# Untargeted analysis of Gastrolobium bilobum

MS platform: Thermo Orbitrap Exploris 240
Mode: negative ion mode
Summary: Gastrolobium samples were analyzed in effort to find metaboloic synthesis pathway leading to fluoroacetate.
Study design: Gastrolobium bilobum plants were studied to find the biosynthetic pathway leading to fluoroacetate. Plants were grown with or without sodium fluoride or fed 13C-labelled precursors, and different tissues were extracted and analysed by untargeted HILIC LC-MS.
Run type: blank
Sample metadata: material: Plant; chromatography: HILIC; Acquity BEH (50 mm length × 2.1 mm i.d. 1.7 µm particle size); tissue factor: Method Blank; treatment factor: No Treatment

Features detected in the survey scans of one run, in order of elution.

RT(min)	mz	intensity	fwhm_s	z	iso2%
0.52	287.0370	2.8e4	1	-	-
0.52	340.8370	3.9e4	2	-	-
0.52	372.8085	3.4e4	2	-	-
0.52	218.9862	3.1e4	1	-	-
0.52	301.0904	2.8e4	1	-	-
0.53	233.9365	1.2e5	37	-	-
0.53	235.9537	3.3e4	2	-	-
0.53	143.9520	3.3e4	4	-	-
0.53	145.0506	5.3e4	3	-	-
0.53	90.9846	3.9e4	5	-	-
0.53	147.9270	3.6e4	3	-	-
0.53	91.0130	3.5e4	2	-	-
0.53	85.9465	2.9e4	1	-	-
0.53	147.0186	2.7e4	4	-	-
0.53	146.9275	2.6e4	4	-	-
0.53	115.9207	9.1e4	14	-	-
0.53	118.0159	2.9e4	1	-	-
0.53	162.9868	2.9e4	6	-	-
0.53	217.1193	3.1e4	2	-	-
0.54	186.9341	4.9e4	4	-	-
0.54	196.9469	2.9e4	3	-	-
0.54	135.8948	2.8e4	4	-	-
0.54	265.1480	4.1e4	4	-	-
0.54	165.8945	3.8e4	9	-	-
0.54	79.0176	3.5e4	11	-	-
0.55	145.9418	3.0e4	11	-	-
0.55	264.9471	2.7e4	3	-	-
0.55	328.8105	2.6e4	4	-	-
0.55	147.9470	3.0e4	7	-	-
0.56	199.0066	3.7e4	5	-	-
0.56	158.9754	2.7e4	7	-	-
0.56	227.0603	3.9e4	2	-	-
0.56	410.8648	2.7e4	3	-	-
0.56	391.8712	2.7e4	6	-	-
0.56	236.8305	3.4e4	4	-	-
0.56	171.9316	2.8e4	2	-	-
0.56	80.9748	9.3e4	19	-	-
0.57	160.0377	3.0e4	3	-	-
0.57	168.8362	3.3e4	5	-	-
0.57	294.9820	2.8e4	1	-	-
0.57	192.8406	2.8e4	2	-	-
0.57	102.9320	5.1e4	8	-	-
0.57	202.9290	3.2e4	3	-	-
0.57	312.1722	3.1e4	1	-	-
0.57	260.9165	3.0e4	2	-	-
0.57	219.8455	2.9e4	4	-	-
0.58	273.0954	5.1e4	3	-	-
0.58	384.1611	3.9e4	11	-	-
0.58	175.9418	3.6e4	16	-	-
0.58	312.8362	3.6e4	1	-	-
0.58	213.8793	1.5e5	32	-	-
0.58	119.9470	9.1e4	8	-	-
0.59	159.8869	3.5e4	3	-	-
0.59	173.0455	2.8e4	1	-	-
0.59	394.8909	3.7e4	5	-	-
0.59	82.0285	3.2e4	3	-	-
0.59	158.8467	3.0e4	6	-	-
0.59	372.8081	2.8e4	8	-	-
0.60	171.9469	1.2e5	18	-	-
0.60	201.0769	2.9e4	2	-	-
0.60	227.0556	5.0e4	3	-	-
0.60	376.8124	3.7e4	3	-	-
0.60	412.1920	3.2e4	5	-	-
0.60	178.9036	2.8e4	5	-	-
0.60	449.1504	6.2e4	2	-	-
0.60	196.9470	2.8e4	3	-	-
0.60	188.9496	5.2e4	2	-	-
0.61	275.8796	3.8e4	10	-	-
0.61	145.9270	2.6e4	10	-	-
0.61	327.8592	3.1e4	3	-	-
0.61	190.8883	3.0e4	3	-	-
0.61	143.9521	2.8e4	6	-	-
0.61	245.8750	2.8e4	4	-	-
0.61	291.8799	2.7e4	2	-	-
0.61	200.0232	2.9e4	1	-	-
0.61	235.9536	4.4e4	1	-	-
0.62	161.0456	3.7e4	5	-	-
0.62	312.8363	3.0e4	1	-	-
0.62	316.8746	3.5e4	11	-	-
0.62	115.0037	3.0e4	3	-	-
0.62	326.8302	2.6e4	2	-	-
0.63	135.9710	3.1e4	16	-	-
0.63	169.8340	2.3e5	47	-	-
0.63	227.0601	4.5e4	2	-	-
0.63	265.8509	3.1e4	7	-	-
0.63	219.8455	2.6e4	1	-	-
0.63	134.0346	2.6e4	2	-	-
0.63	265.8773	3.2e4	14	-	-
0.63	82.0285	3.2e4	2	-	-
0.63	225.8974	2.8e4	5	-	-
0.63	202.9290	2.6e4	1	-	-
0.63	84.9907	2.6e4	2	-	-
0.64	185.9112	2.9e4	4	-	-
0.64	447.1339	2.8e4	2	-	-
0.64	145.9497	3.9e4	11	-	-
0.64	121.0394	3.5e4	1	-	-
0.64	260.9162	2.8e4	2	-	-
0.64	255.9270	5.5e4	2	-	-
0.64	325.8623	4.6e4	9	-	-
0.64	118.9307	2.9e4	2	-	-
0.65	376.8126	3.4e4	10	-	-
0.65	104.9538	2.7e4	7	-	-
0.65	135.0425	3.5e4	13	-	-
0.65	316.7392	3.4e4	2	-	-
0.65	168.8362	2.8e4	3	-	-
0.65	85.9465	2.7e4	2	-	-
0.65	221.8426	2.6e4	1	-	-
0.65	118.9242	7.3e4	14	-	-
0.66	143.8653	3.7e4	1	-	-
0.66	171.8315	1.3e5	46	-	-
0.66	147.9469	3.8e4	3	-	-
0.66	180.9731	6.9e4	24	-	-
0.66	117.0194	3.8e4	6	-	-
0.66	160.0377	2.8e4	4	-	-
0.67	225.9781	3.6e4	25	-	-
0.67	212.9109	4.2e4	4	-	-
0.67	391.8712	2.8e4	4	-	-
0.67	217.1194	2.7e4	6	-	-
0.67	57.9757	5.5e4	8	-	-
0.67	117.9287	4.1e4	5	-	-
0.67	262.9761	4.7e4	2	-	-
0.67	147.9270	3.5e4	9	-	-
0.67	299.8659	2.7e4	1	-	-
0.68	96.0203	3.7e4	5	-	-
0.68	140.9861	2.7e4	4	-	-
0.68	213.0153	3.0e4	3	-	-
0.68	367.9065	3.0e4	1	-	-
0.68	121.0394	2.7e4	4	-	-
0.68	312.1721	3.9e4	12	-	-
0.68	188.9496	2.8e4	3	-	-
0.68	292.8964	2.6e4	3	-	-
0.68	186.8977	3.2e4	5	-	-
0.68	184.0324	2.8e4	2	-	-
0.69	231.9165	4.2e4	3	-	-
0.69	196.9469	3.3e4	3	-	-
0.69	178.9036	3.2e4	3	-	-
0.69	352.8812	2.7e4	1	-	-
0.69	144.9267	2.7e4	1	-	-
0.69	236.9528	6.4e4	16	-	-
0.69	133.9918	5.2e4	3	-	-
0.69	79.0176	4.0e4	8	-	-
0.69	199.0065	2.8e4	3	-	-
0.69	240.9021	2.6e4	4	-	-
0.69	147.0187	2.6e4	4	-	-
0.69	212.8846	3.6e4	5	-	-
0.69	148.9188	2.6e4	1	-	-
0.69	162.9868	2.9e4	1	-	-
0.69	163.9857	4.6e4	8	-	-
0.69	190.8884	3.1e4	1	-	-
0.70	410.8647	3.8e4	21	-	-
0.70	226.9785	2.8e4	14	-	-
0.70	85.9465	2.6e4	1	-	-
0.70	199.8050	3.7e4	1	-	-
0.70	145.9309	3.3e4	16	-	-
0.70	291.8799	3.0e4	3	-	-
0.70	260.9163	3.0e4	2	-	-
0.70	129.0194	2.8e4	2	-	-
0.70	202.9289	3.4e4	4	-	-
0.70	326.1877	3.4e4	15	-	-
0.71	355.1583	8.7e4	30	-	-
0.71	153.9000	3.4e4	4	-	-
0.71	312.8361	2.7e4	2	-	-
0.71	343.8936	4.4e4	3	-	-
0.71	267.8477	2.9e4	2	-	-
0.71	146.9697	2.6e4	1	-	-
0.71	167.8367	1.9e5	38	-	-
0.71	120.0316	1.7e5	7	-	-
0.72	231.9417	4.9e4	1	-	-
0.72	112.0152	4.0e4	4	-	-
0.72	391.8710	3.3e4	2	-	-
0.72	143.9520	2.9e4	1	-	-
0.72	145.9418	2.8e4	1	-	-
0.72	367.9065	2.8e4	4	-	-
0.72	197.8523	2.6e4	2	-	-
0.72	261.8924	4.0e4	4	-	-
0.72	216.0879	3.1e4	4	-	-
0.72	147.0187	2.7e4	3	-	-
0.72	417.8546	2.6e4	9	-	-
0.72	194.9058	1.9e5	33	-	-
0.72	63.9926	3.0e4	12	-	-
0.72	143.8652	2.9e4	2	-	-
0.72	115.0036	2.6e4	4	-	-
0.72	187.9363	2.6e4	4	-	-
0.73	68.9958	8.7e4	16	-	-
0.73	227.0533	4.0e4	1	-	-
0.73	161.0456	2.9e4	11	-	-
0.73	158.9755	2.8e4	1	-	-
0.73	223.9086	6.8e4	11	-	-
0.73	264.9344	4.6e4	22	-	-
0.73	236.8305	3.7e4	18	-	-
0.73	130.9365	2.8e4	9	-	-
0.73	222.0480	4.0e4	5	-	-
0.73	217.1193	2.7e4	1	-	-
0.73	213.0153	3.5e4	2	-	-
0.73	168.8362	3.4e4	8	-	-
0.73	280.9085	2.8e4	2	-	-
0.74	187.0612	2.6e4	3	-	-
0.74	160.0377	3.3e4	15	-	-
0.74	146.9699	2.6e4	1	-	-
0.74	185.9111	2.7e4	4	-	-
